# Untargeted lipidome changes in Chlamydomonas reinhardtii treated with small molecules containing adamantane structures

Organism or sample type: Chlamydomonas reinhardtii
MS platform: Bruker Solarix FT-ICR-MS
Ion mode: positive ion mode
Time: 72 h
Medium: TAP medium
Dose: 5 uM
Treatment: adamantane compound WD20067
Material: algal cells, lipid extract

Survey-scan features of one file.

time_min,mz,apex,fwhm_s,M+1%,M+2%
26.55,183.665,1.8e7,9,-,-
26.56,734.548,6.8e9,36,43,3
26.56,367.289,5.7e8,39,43,-
26.56,1468.066,3.0e8,19,-,-
26.56,367.322,2.3e8,37,39,-
26.56,1469.033,2.0e8,15,39,-
26.56,244.863,8.2e7,39,40,-
26.56,1468.325,3.4e7,14,-,-
26.56,736.423,3.1e7,37,-,-
26.56,735.686,2.9e7,25,-,-
26.56,367.759,2.2e7,33,26,-
26.56,1469.290,2.1e7,11,51,-
26.56,733.547,2.0e7,23,-,-
26.56,734.095,1.6e7,15,-,-
26.56,734.159,1.1e7,17,-,-
26.56,368.273,1.1e7,53,-,-
26.56,368.309,9.8e6,21,-,-
26.56,734.030,9.6e6,15,27,-
26.56,1490.060,9.4e6,19,93,-
26.57,1469.126,1.5e8,22,48,18
26.57,367.775,7.8e7,29,-,-
26.57,1468.942,3.1e7,17,-,-
26.57,737.573,2.2e7,33,22,-
26.57,183.908,2.0e7,21,-,-
26.57,1468.687,1.9e7,29,-,-
26.57,1468.504,1.7e7,19,-,-
26.57,1467.530,1.6e7,15,134,-
26.57,1471.002,1.1e7,13,26,-
26.57,1469.767,9.6e6,16,-,-
26.58,367.809,1.2e8,25,-,-
26.58,245.213,8.6e7,25,-,-
26.58,1467.796,3.3e7,19,-,-
26.58,183.912,1.2e7,25,-,-
26.59,761.533,3.2e7,7,-,-
26.59,367.328,2.0e7,41,-,-
26.60,183.665,1.8e7,20,-,-
26.63,734.681,9.2e7,29,-,-
26.63,183.652,2.1e7,29,-,-
26.63,734.713,1.9e7,27,-,-
26.65,736.528,5.6e7,3,-,-
